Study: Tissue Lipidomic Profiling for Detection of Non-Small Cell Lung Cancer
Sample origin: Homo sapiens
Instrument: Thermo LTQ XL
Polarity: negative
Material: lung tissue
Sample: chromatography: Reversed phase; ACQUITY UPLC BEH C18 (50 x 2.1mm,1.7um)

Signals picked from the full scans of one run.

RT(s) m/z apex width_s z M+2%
326 134.046 4.8e4 18 - -
326 207.004 4.5e4 22 - -
326 816.487 4.3e4 9 - -
326 149.996 4.3e4 7 - -
326 140.024 4.1e4 20 - -
326 147.029 3.8e4 13 - -
326 168.004 3.7e4 20 - -
326 259.022 3.3e4 9 - -
326 140.034 3.1e4 16 - -
327 834.562 2.2e5 13 1 -
327 118.049 4.2e4 23 - -
327 243.159 3.0e4 12 - -
329 840.529 5.3e4 13 1 -
329 145.014 4.8e4 13 - -
329 423.326 4.8e4 15 - -
329 792.550 4.0e4 9 - -
329 197.009 3.5e4 6 - -
329 171.030 3.5e4 8 - -
329 155.035 3.2e4 11 - -
330 133.998 5.0e5 9 - -
330 855.584 7.9e4 18 - -
330 850.475 6.4e4 6 - -
330 892.606 6.1e4 14 - -
330 730.547 5.7e4 12 - -
330 923.613 5.3e4 10 - -
330 813.488 4.8e4 18 - -
330 204.956 4.7e4 23 - -
330 165.018 3.8e4 9 - -
330 138.008 3.7e4 15 - -
330 532.924 3.2e4 9 - -
331 1175.775 3.2e5 13 1 40
331 808.549 1.5e5 13 1 -
331 1084.662 9.0e4 22 1 -
331 397.368 8.0e4 12 - -
331 367.263 7.9e4 29 - -
331 123.900 7.2e4 27 - -
331 173.993 7.1e4 33 - -
331 918.546 6.7e4 14 1 -
331 919.382 5.7e4 14 - -
331 720.896 5.0e4 6 - -
332 814.559 4.4e5 15 - -
332 155.008 1.0e5 29 - -
332 103.038 9.4e4 38 - -
332 815.486 8.2e4 12 - -
332 215.020 7.6e4 23 - -
332 224.802 7.1e4 23 - -
332 231.999 6.6e4 16 - -
332 871.443 6.3e4 15 1 -
332 949.398 5.2e4 6 - -
332 243.061 3.4e4 7 - -
332 178.025 3.2e4 9 - -
332 267.026 3.0e4 8 - -
333 143.070 6.4e4 6 - -
333 736.566 5.2e4 12 - -
333 505.332 5.1e4 6 - -
333 172.097 4.0e4 16 - -
333 186.030 3.9e4 11 - -
334 922.610 1.3e5 18 - -
334 297.243 6.0e4 23 - -
334 221.030 4.8e4 9 - -
336 161.044 1.8e5 41 - -
336 213.004 9.9e4 25 - -
336 864.577 5.1e4 11 - -
336 313.238 4.4e4 12 - -
337 134.864 1.1e5 14 - -
337 188.020 8.5e4 31 - -
337 181.070 5.6e4 9 - -
337 139.013 5.1e4 18 - -
337 175.025 4.0e4 8 - -
338 132.866 1.9e5 12 - -
338 209.065 5.7e4 26 - -
338 171.019 4.6e4 22 - -
338 459.326 4.0e4 13 - -
339 760.519 1.8e5 7 - -
339 572.471 1.1e5 6 - -
339 211.035 7.8e4 13 - -
340 544.449 4.1e5 6 1 34
340 571.468 1.7e5 7 - -
340 186.377 1.0e5 19 - -
341 819.516 4.2e5 21 - -
341 146.023 1.1e5 15 - -
341 928.606 7.9e4 6 - -
341 119.023 6.6e4 22 - -
341 846.530 6.4e4 11 - -
341 221.024 6.0e4 20 - -
343 1068.667 5.2e5 16 1 26
343 794.555 5.0e5 12 1 -
343 137.023 1.4e5 12 - -
343 186.627 5.6e4 12 - -
344 742.538 2.0e5 15 - -
344 190.013 1.4e5 37 - -
344 255.232 6.7e4 20 - -
345 794.503 4.1e5 17 - -
345 690.506 4.1e5 14 1 -
345 766.502 2.7e5 15 - -
346 849.565 3.1e5 17 - -
346 187.143 1.1e5 12 - -
347 737.535 3.0e5 15 1 -
347 186.893 2.4e5 16 - -
347 751.571 2.1e5 17 - -
347 818.513 1.2e5 9 - -
348 792.593 3.3e5 15 1 -
348 724.509 2.3e5 20 - -
350 897.548 4.3e5 14 1 28
350 767.505 1.5e5 9 - -
350 743.540 8.9e4 15 - -
351 806.496 2.4e5 16 - -
352 765.523 4.2e5 14 - -
352 894.546 2.6e5 17 - -
352 597.484 2.3e5 8 - -
352 132.029 1.8e5 8 - -
352 146.044 8.6e4 20 - -
352 129.054 7.7e4 29 - -
352 192.881 7.2e4 19 - -
353 732.495 2.5e5 9 - -
353 193.385 1.1e5 23 - -
353 186.881 7.9e4 15 - -
354 766.539 4.7e5 19 1 -
354 765.574 1.8e5 16 - -
354 713.495 1.3e5 14 - -
354 206.892 7.9e4 15 - -
355 206.641 1.7e5 15 - -
355 871.589 1.6e5 10 - -
355 816.527 1.5e5 12 - -
355 768.517 1.3e5 26 - -
356 773.589 4.5e5 17 1 22
356 760.556 3.6e5 13 1 -
356 826.477 2.7e5 19 - -
356 793.556 1.4e5 8 - -
356 895.551 1.1e5 13 - -
358 791.486 1.8e5 10 - -
358 951.232 1.4e5 10 - -
358 115.002 1.1e5 17 - -
359 794.531 1.6e5 22 - -
359 717.526 1.4e5 19 - -
359 116.024 1.2e5 53 - -
359 137.023 1.1e5 19 - -
359 860.609 7.3e4 7 - -
359 747.446 6.7e4 5 - -
360 870.588 3.3e5 17 - -
360 792.553 1.8e5 8 - -
360 817.501 1.4e5 13 - -
360 212.020 1.0e5 15 - -
361 814.561 1.2e5 8 - -
361 877.580 9.4e4 15 - -
361 207.999 8.2e4 19 - -
361 144.044 6.6e4 12 - -
361 146.044 5.7e4 10 - -
362 834.564 5.4e5 8 1 -
362 820.572 3.4e5 13 1 -
362 101.063 1.2e5 13 - -
362 224.020 1.0e5 30 - -
362 135.001 5.6e4 9 - -
362 140.010 5.0e4 7 - -
363 896.601 1.3e5 19 - -
363 194.137 7.5e4 19 - -
363 159.065 6.1e4 7 - -
365 716.522 2.5e5 17 - -
365 211.035 9.5e4 31 - -
365 763.561 8.6e4 21 - -
365 196.983 7.4e4 14 - -
366 776.469 1.3e5 12 - -
366 222.015 8.4e4 28 - -
366 122.023 7.7e4 30 - -
366 164.993 7.5e4 6 - -
366 141.019 7.3e4 17 - -
366 766.575 7.2e4 5 - -
366 726.509 7.0e4 6 - -
367 700.527 2.3e5 10 1 -
367 810.565 8.6e4 8 - -
367 129.018 8.5e4 22 - -
368 303.232 7.8e4 17 - -
368 813.541 7.3e4 10 - -
368 147.001 6.7e4 10 - -
368 103.038 6.3e4 16 - -
369 139.005 7.1e4 8 - -
370 1179.735 1.5e5 22 1 -
370 781.536 1.2e5 17 - -
370 173.081 7.7e4 8 - -
370 208.633 7.3e4 6 - -
372 793.533 1.1e5 15 - -
372 200.892 7.6e4 17 - -
372 271.227 6.1e4 9 - -
373 848.540 5.3e5 9 1 -
373 659.513 5.3e5 12 1 -
373 761.529 3.6e5 10 - -
373 699.496 2.3e5 6 1 -
373 200.641 1.8e5 20 - -
373 164.009 1.2e5 63 - -
373 119.023 5.9e4 9 - -
373 121.998 5.4e4 5 - -
374 864.573 1.2e5 5 - -
374 203.020 1.1e5 21 - -
374 151.013 8.5e4 32 - -
375 873.549 3.4e5 14 1 -
375 792.528 2.1e5 19 - -
375 725.511 1.9e5 18 - -
375 803.499 1.3e5 12 - -
376 802.495 1.6e5 25 - -
376 138.018 6.3e4 5 - -
377 135.030 3.2e5 61 - -
377 819.547 8.6e4 8 - -
377 852.539 7.5e4 12 - -
379 764.547 3.3e5 12 1 -
379 886.478 2.1e5 34 - -
379 769.555 2.1e5 20 - -
379 872.599 2.0e5 9 1 -
379 818.543 1.0e5 7 - -
379 698.555 7.9e4 13 - -
380 768.553 2.5e5 21 - -
380 762.535 1.6e5 8 - -
380 787.549 1.3e5 9 - -
380 179.008 7.3e4 31 - -
380 207.145 6.0e4 16 - -
381 221.640 1.8e5 22 - -
381 101.286 9.5e4 17 - -
381 146.023 9.4e4 32 - -
381 896.562 8.9e4 17 - -
381 101.285 8.1e4 16 - -
381 242.175 6.3e4 19 - -
382 221.389 3.3e5 27 - -
382 690.563 8.8e4 10 - -
383 708.496 2.1e5 16 - -
383 885.409 1.8e5 24 - -
383 839.548 6.4e4 9 - -
384 885.623 5.1e5 18 - -
384 913.570 4.4e5 32 1 -
384 807.503 1.1e5 10 - -
384 159.065 9.8e4 22 - -
384 161.993 9.0e4 38 - -
385 196.983 1.0e5 16 - -
385 164.993 7.3e4 27 - -
387 862.594 3.9e5 14 1 -
387 221.890 7.8e4 10 - -
388 905.609 1.2e5 10 - -
389 734.533 3.8e5 13 1 -
389 752.588 1.7e5 24 - -
389 188.009 9.5e4 37 - -
389 207.050 8.5e4 14 - -
390 689.495 2.1e5 27 - -
390 689.558 1.8e5 18 - -
390 585.483 1.2e5 12 - -
391 904.604 1.6e5 17 - -
391 600.519 9.9e4 14 - -
391 186.881 8.5e4 32 - -
392 558.464 1.6e5 14 - -
394 636.480 1.2e5 14 - -
394 169.998 7.2e4 13 - -
395 790.534 5.2e5 13 1 -
395 688.491 5.2e5 25 - -
395 151.997 5.7e4 16 - -
396 225.061 9.4e4 77 - -
396 213.004 7.9e4 59 - -
397 106.003 1.2e5 25 - -
397 211.036 7.5e4 10 - -
398 229.024 1.1e5 47 - -
398 907.620 1.1e5 21 - -
398 173.081 1.0e5 30 - -
398 116.024 7.0e4 17 - -
399 210.004 1.2e5 56 - -
399 123.007 1.0e5 99 - -
399 269.211 7.2e4 10 - -
400 176.009 1.6e5 25 - -
400 594.509 1.2e5 13 - -
400 130.049 9.4e4 9 - -
402 753.538 9.9e4 13 - -
402 690.498 7.1e4 9 - -
403 872.537 8.1e4 24 - -
404 736.549 3.0e5 20 1 -
404 747.446 1.6e5 9 - -
404 794.564 1.1e5 8 - -
404 704.522 1.0e5 16 - -
404 793.566 9.1e4 25 - -
404 160.014 9.0e4 28 - -
404 115.038 8.0e4 12 - -
405 598.504 3.0e5 17 - -
405 866.590 2.5e5 16 - -
405 161.044 1.6e5 67 - -
405 173.993 9.5e4 61 - -
405 271.227 8.0e4 47 - -
405 196.983 8.0e4 7 - -
405 255.232 5.5e4 9 - -
406 150.996 1.7e5 71 - -
406 146.023 1.0e5 67 - -
406 121.998 8.4e4 38 - -
406 147.001 7.1e4 27 - -
407 133.998 5.2e5 14 - -
407 782.497 9.5e4 30 - -
407 204.004 9.2e4 10 - -
407 896.567 8.9e4 35 - -
407 847.532 8.9e4 13 - -
407 138.018 8.4e4 24 - -
407 201.988 6.4e4 10 - -
407 144.019 6.3e4 5 - -
409 760.549 3.8e5 18 - -
409 717.516 1.2e5 22 - -
409 688.545 1.1e5 12 - -
409 145.049 9.5e4 46 - -
410 599.508 1.2e5 20 - -
410 872.600 5.5e4 14 - -
411 792.568 3.7e5 23 - -
411 570.501 8.7e4 8 - -
411 135.018 5.2e4 6 - -
412 867.595 1.2e5 17 - -
412 227.020 7.9e4 10 - -
412 297.243 7.6e4 12 - -
413 930.621 3.4e5 20 1 -
413 1026.160 1.5e5 13 - -
413 202.633 3.6e4 10 - -
414 1025.160 1.0e5 18 - -
414 871.653 9.1e4 16 - -
414 900.565 8.0e4 5 - -
415 212.020 1.3e5 62 - -
415 201.004 1.2e5 94 - -
415 179.008 9.9e4 37 - -
415 134.864 9.9e4 8 - -
415 848.540 9.8e4 43 - -
417 187.941 2.8e5 9 - -
417 1027.159 1.3e5 18 - -
417 249.977 5.3e4 7 - -
417 193.384 5.2e4 28 - -
418 884.569 1.2e5 23 - -
418 207.050 8.4e4 45 - -
418 785.517 8.2e4 42 - -
418 666.058 6.3e4 23 - -
418 103.038 6.2e4 43 - -
419 160.998 1.5e5 66 - -
419 116.034 7.8e4 48 - -
419 143.070 5.0e4 30 - -
419 171.065 4.8e4 9 - -
419 204.988 4.0e4 15 - -
420 743.534 1.8e5 21 - -
420 201.988 5.5e4 8 - -
420 221.024 5.0e4 27 - -
421 176.993 9.8e4 35 - -
421 151.997 8.3e4 37 - -
421 146.034 7.3e4 20 - -
421 897.584 6.5e4 31 - -
422 566.514 9.8e4 9 - -
422 773.459 9.3e4 16 - -
422 458.420 3.7e4 12 - -
422 176.961 3.4e4 9 - -
424 905.609 6.9e4 24 - -
424 208.025 6.4e4 42 - -
424 197.009 4.8e4 13 - -
424 734.532 4.6e4 10 - -
424 196.633 4.2e4 22 - -
425 789.537 4.1e5 54 - -
425 762.562 4.0e5 23 - -
425 136.998 1.9e5 45 - -
425 152.993 1.9e5 41 - -
425 169.086 7.1e4 48 - -
425 230.031 5.4e4 9 - -
425 206.019 5.3e4 9 - -
425 150.990 4.2e4 14 - -
425 505.331 3.5e4 10 - -
426 843.592 1.4e5 27 - -
426 224.020 1.2e5 54 - -
426 695.464 7.1e4 21 - -
426 294.178 5.6e4 21 - -
426 283.264 5.2e4 9 - -
427 865.615 2.1e5 25 - -
427 786.466 7.3e4 22 - -
427 157.049 5.4e4 13 - -
427 155.035 3.8e4 10 - -
428 846.587 5.8e4 8 - -
429 763.565 2.6e5 25 - -
429 819.584 1.0e5 22 - -
429 746.579 9.9e4 17 - -
429 148.014 8.0e4 24 - -
429 791.593 6.8e4 17 1 -
429 883.618 6.4e4 9 - -
429 151.039 4.8e4 15 - -
430 864.609 3.8e5 28 - -
430 203.020 1.4e5 23 - -
430 159.065 8.4e4 48 - -
430 158.081 8.1e4 33 - -
430 194.009 5.1e4 22 - -
430 223.010 4.7e4 17 - -
430 173.008 4.6e4 18 - -
432 144.019 7.1e4 50 - -
432 130.049 6.5e4 24 - -
432 870.550 5.2e4 16 - -
432 157.014 3.8e4 14 - -
433 231.931 3.9e5 8 - -
433 164.993 1.1e5 30 - -
433 188.009 1.1e5 55 - -
433 786.452 9.7e4 22 - -
433 758.578 7.9e4 16 - -
433 111.007 7.8e4 13 - -
433 182.018 6.4e4 16 - -
433 112.002 4.7e4 21 - -
433 149.023 4.6e4 20 - -
433 235.925 3.2e4 13 - -
434 824.580 2.4e5 16 - -
434 164.009 1.4e5 33 - -
434 188.020 6.9e4 13 - -
434 865.567 6.2e4 15 - -
434 769.552 6.1e4 7 - -
434 169.998 5.9e4 27 - -
